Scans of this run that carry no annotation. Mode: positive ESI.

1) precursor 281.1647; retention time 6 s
281.1659:283 207.0910:198 206.0882:76 205.0873:45 151.0278:999 150.0262:822 149.0230:599 123.0343:33 122.0315:43 121.0280:37

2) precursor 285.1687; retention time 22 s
229.0966:304 224.0570:301 203.0583:585 203.0178:175 202.9614:485 155.0260:455 142.0810:193 134.9983:999 120.9829:169 120.9622:147

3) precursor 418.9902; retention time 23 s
418.9900:951 337.0625:51 336.9850:51 268.9997:999 255.0542:41 254.9825:798 186.9942:822 173.0749:41 172.9780:143 104.9921:366

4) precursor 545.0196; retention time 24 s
545.0176:999 463.0154:323 381.0834:83 381.0170:83 299.0082:922 268.9992:126 267.1331:61 217.0829:83 186.9939:76 135.0022:299

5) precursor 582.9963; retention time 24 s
582.9951:999 515.0069:192 500.9955:406 478.9860:78 433.0052:305 418.9882:443 268.9980:819 254.9843:284 186.9947:411 104.9917:79

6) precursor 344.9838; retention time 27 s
344.9837:951 328.0820:163 304.1510:22 285.1642:40 262.9810:999 241.0686:42 181.0160:31 180.9768:56 164.9195:21 104.9921:229

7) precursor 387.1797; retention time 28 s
387.1824:999 369.1707:28 281.1007:36 267.1232:50 147.0653:23 129.0549:19 121.0648:105 119.0499:32 105.0704:886 79.0548:21

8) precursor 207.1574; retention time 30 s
207.1589:999 189.1356:385 151.0961:138 150.1088:137 131.1089:311 123.1189:93 105.0692:115 79.0525:100 73.0669:552 59.0513:194

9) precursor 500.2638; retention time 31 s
500.2668:704 387.1818:999 380.0730:51 267.1188:78 147.0660:59 121.0644:83 114.0936:55 113.1060:47 105.0705:199 88.1135:50

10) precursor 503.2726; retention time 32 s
420.9770:125 398.9468:147 338.9803:51 301.1369:74 256.9601:71 117.1020:999 116.1043:101 89.1167:107 88.1134:405 58.0665:86

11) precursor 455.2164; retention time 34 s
455.2167:999 438.2363:38 437.2752:23 414.2745:50 395.1932:38 387.1780:145 211.1005:16 177.1370:14 147.0624:13 69.0462:383

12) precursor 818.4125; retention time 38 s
818.4126:390 432.2381:570 415.2114:999 404.2063:160 387.1801:266 295.1172:18 281.1366:47 267.1227:23 135.0795:22 119.0859:83

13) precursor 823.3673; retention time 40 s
823.3625:411 437.1945:999 409.1595:270

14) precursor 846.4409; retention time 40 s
846.4427:431 432.2384:579 415.2121:999 397.1964:12 295.1181:17 281.1396:49 135.0793:23 119.0860:81

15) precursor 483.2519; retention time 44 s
483.2487:999 464.8982:19 415.2375:34 415.2126:189 397.2012:23 378.9581:21 135.0789:22 119.0869:73 97.0751:33 69.0467:173

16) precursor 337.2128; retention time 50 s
337.2173:811 279.0931:47 216.9475:23 201.0487:12 59.0627:999

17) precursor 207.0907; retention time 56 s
191.0013:999 151.0318:395 149.0982:147 146.9180:195 106.9616:166 55.0561:60

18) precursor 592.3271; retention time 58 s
592.3292:999 548.8761:14 530.7651:13 512.4256:144 512.3955:26 495.3886:13 88.1119:172 88.0769:18 59.0652:13

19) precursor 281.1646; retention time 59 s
281.1632:263 207.0912:203 206.0881:76 205.0860:50 151.0275:999 150.0259:819 149.0224:505 123.0322:22 122.0318:44 121.0293:40

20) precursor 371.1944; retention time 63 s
371.1960:999 354.3514:164 310.9616:59 289.1555:107 275.2750:211 268.9762:231 268.2675:187 142.0776:70 129.0536:120 59.0617:583

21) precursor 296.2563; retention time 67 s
296.2561:225 279.1589:225 205.0860:164 149.0227:999 121.0284:36

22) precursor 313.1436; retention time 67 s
313.1462:565 296.1934:34 271.9443:41 239.0705:42 205.0856:339 149.0225:999 121.0272:23 91.0551:819 65.0422:39 59.0631:28

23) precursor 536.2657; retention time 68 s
536.2627:618 519.2391:999 413.1538:36 399.1935:45 399.1783:113 279.1203:113 237.1251:55 133.0616:68 129.0538:45 105.0709:134

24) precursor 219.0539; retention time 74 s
219.0546:64 203.1438:158 173.0934:37 170.1154:32 160.0045:55 159.0314:279 158.9954:290 98.9743:999 56.9672:28 54.9855:63

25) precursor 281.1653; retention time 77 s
281.1664:229 207.0907:196 206.0886:101 205.0848:42 151.0273:999 150.0256:855 149.0225:543 123.0320:22 122.0325:39 121.0264:29

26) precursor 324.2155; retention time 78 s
307.2217:465 289.1637:376 282.9774:447 279.1620:665 279.0993:998 205.0873:760 203.0202:284 149.0227:999 117.0919:287 115.0710:285

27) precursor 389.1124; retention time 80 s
389.1110:152 372.3163:118 355.0681:148 297.0790:465 281.0508:785 248.9912:116 223.0622:842 207.0308:999 190.9994:88 149.0445:333

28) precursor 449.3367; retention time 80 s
449.3372:999 414.1167:109 354.0628:29 344.8770:14 285.0057:78 283.0332:13 282.9643:39 171.1552:60 99.0458:15 59.0615:398

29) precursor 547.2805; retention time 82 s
547.2820:999 530.3772:132 530.2741:24 530.2469:11 408.1967:15 404.2294:28 292.2296:14 248.2048:10 133.0863:10 59.0622:107

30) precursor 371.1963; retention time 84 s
371.2009:576 355.0730:860 281.0466:126 268.9790:493 266.9954:697 250.9678:152 129.0542:248 88.1132:127 73.0512:218 59.0622:999

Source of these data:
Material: lipid standards
Run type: standard
Method: reversed-phase LC-MS QTOF positive mode
Title: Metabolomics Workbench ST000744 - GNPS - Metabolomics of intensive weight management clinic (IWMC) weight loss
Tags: Metabolomics Workbench, ST000744, MS analysis
